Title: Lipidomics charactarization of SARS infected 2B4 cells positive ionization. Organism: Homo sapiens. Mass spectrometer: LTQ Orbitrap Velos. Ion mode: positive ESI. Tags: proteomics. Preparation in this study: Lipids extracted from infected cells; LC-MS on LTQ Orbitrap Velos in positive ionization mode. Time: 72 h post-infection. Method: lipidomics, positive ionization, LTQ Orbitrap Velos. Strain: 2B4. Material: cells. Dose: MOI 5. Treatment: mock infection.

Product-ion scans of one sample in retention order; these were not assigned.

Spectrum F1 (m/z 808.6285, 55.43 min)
184.0074 27
294.2744 4
392.2575 100
392.9425 6
417.3222 56
420.3290 8
446.3305 10
625.5284 5
628.6353 24
646.6276 11
667.6166 37
749.5403 27
790.6610 19

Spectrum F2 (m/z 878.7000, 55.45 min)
184.0002 100
184.9602 6
577.6318 4
579.6724 7
605.6409 6
695.5087 5
737.7538 8
747.6673 18
761.6378 20
796.7285 4
819.6555 6

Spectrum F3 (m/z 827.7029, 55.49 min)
184.0635 100
185.0377 13
809.7733 10
810.7833 15

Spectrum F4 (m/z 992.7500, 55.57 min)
298.0910 17
307.0999 11
311.2614 11
338.1163 14
385.4634 11
386.3150 12
410.3493 33
549.2797 13
632.8380 16
635.7281 18
650.5861 20
668.7243 60
701.0978 35
712.7231 11
723.5566 16
747.5181 15
809.8332 12
830.6612 13
856.6768 34
858.4088 28
869.9185 11
875.8698 17
932.7148 19
934.4941 19
946.6631 22
966.7764 23
974.9279 100
975.8510 56

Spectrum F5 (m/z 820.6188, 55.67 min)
184.0270 100
387.2799 7
434.3471 26
460.3506 18
549.6014 7
635.6101 5
679.6367 12
761.6098 7
802.6511 8

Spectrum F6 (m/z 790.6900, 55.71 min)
184.0466 100
185.0174 15
605.6160 37
649.5950 4
772.7422 6

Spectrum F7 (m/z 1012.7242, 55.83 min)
850.6735 22
851.6768 2
1012.7251 100

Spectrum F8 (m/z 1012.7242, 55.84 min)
850.7443 100
851.7440 56

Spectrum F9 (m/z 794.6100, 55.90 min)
184.0117 100
184.9853 4
434.3447 13
613.6437 6
614.6364 5
616.6575 5
653.5878 45
735.5629 22

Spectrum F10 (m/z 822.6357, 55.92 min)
184.0331 100
185.0217 4
549.4813 7
551.5557 10
637.6183 7
642.6753 26
660.6953 12
681.6277 51
763.6261 60
764.6610 10
779.7021 8
804.7385 4

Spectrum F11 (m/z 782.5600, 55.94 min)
184.0134 28
363.2776 9
391.3261 12
392.2889 31
420.3263 40
421.3090 4
599.5478 20
602.6291 9
620.6130 4
641.6361 26
723.5103 100
724.2560 5
764.6714 11

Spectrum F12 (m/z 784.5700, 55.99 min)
184.0617 52
339.3010 17
367.3448 7
390.3040 89
395.3817 27
418.3408 35
421.3421 5
446.3606 100
446.9897 5
600.5690 5
643.6738 40
724.5778 30
725.5875 22
766.6985 29

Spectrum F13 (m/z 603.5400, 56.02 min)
135.0349 7
149.0585 5
151.1215 4
163.1499 5
245.2300 4
247.2037 17
262.2054 7
263.2002 15
264.2612 8
265.2050 100
267.2230 6
319.2466 12
321.2616 21
339.2532 8
341.2909 31
529.5263 21
547.5786 6
584.7278 5
585.6350 20
586.6469 4

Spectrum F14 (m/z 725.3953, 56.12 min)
333.3365 25
339.9904 20
351.3353 100
361.3178 7
362.3463 13
364.2665 45
365.2471 34
666.5822 14
669.5367 14
707.7217 23
708.4138 40

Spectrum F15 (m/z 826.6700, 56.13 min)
184.0209 100
504.3734 5
627.5818 32
685.6600 36
766.6574 10
767.6160 5

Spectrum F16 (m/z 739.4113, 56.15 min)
265.1985 7
339.9591 18
347.3406 26
365.3564 100
603.5958 9
722.2964 47

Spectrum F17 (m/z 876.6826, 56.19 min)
184.0293 100
577.5888 13
603.6498 5
691.7869 5
735.7088 11
745.6942 4
817.7404 7

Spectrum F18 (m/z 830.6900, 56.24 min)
184.0105 100
184.9810 18
185.9842 5
668.6884 6
771.5448 4
787.6365 11

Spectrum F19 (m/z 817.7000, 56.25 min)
184.0344 100
185.0292 21
632.6425 19
758.6738 9
759.6174 7
799.8235 10

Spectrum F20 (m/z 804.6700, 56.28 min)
183.9863 100
184.9792 24
186.0072 9
420.3146 10
605.6022 10
761.5822 4
786.7061 6

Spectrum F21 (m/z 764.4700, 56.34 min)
146.9814 9
184.0731 100
185.0767 21
186.0776 15
640.5985 30

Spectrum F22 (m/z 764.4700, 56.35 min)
184.0059 95
185.0075 27
186.0878 13
321.9853 22
322.9923 6
378.2632 7
387.3656 4
389.3999 13
390.4152 46
407.4196 36
408.4270 100
579.6718 5
623.5372 24
639.6140 5
640.6509 64
746.8040 10
747.4891 35

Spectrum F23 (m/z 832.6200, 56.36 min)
184.0347 52
185.0171 6
385.2629 26
448.3581 100
449.0005 4
813.7670 10
814.7155 20

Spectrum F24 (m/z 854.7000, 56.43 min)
184.0174 100
184.9942 14
655.6211 7
674.6778 10
713.6925 9
794.6678 45
795.6328 32
796.6616 5
811.6318 17
812.7130 5
836.7102 50

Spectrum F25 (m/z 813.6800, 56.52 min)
183.9882 100
628.5721 28
651.6932 7
753.6371 12
754.6305 6
795.7030 26

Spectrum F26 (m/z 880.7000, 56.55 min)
184.0291 100
185.0018 27
186.0330 7
863.5728 17

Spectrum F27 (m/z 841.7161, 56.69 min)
183.9984 100
656.6138 10
717.6617 14
781.6064 6
782.6070 5
823.7260 29

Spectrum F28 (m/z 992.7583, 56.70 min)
650.7345 7
663.7442 5
668.6979 100
830.8088 43
856.6618 6
910.6367 5
974.9149 14
975.8412 12

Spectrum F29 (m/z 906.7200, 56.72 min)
184.0206 100
185.0278 26
186.0325 12
593.5829 9
594.6025 5
646.6136 5
723.7244 6
770.7757 5
775.7842 5
824.7881 8
888.9129 7
889.8853 5

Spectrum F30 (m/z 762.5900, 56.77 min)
184.0414 100
185.0343 21
186.0378 8
577.5691 14
621.6677 11
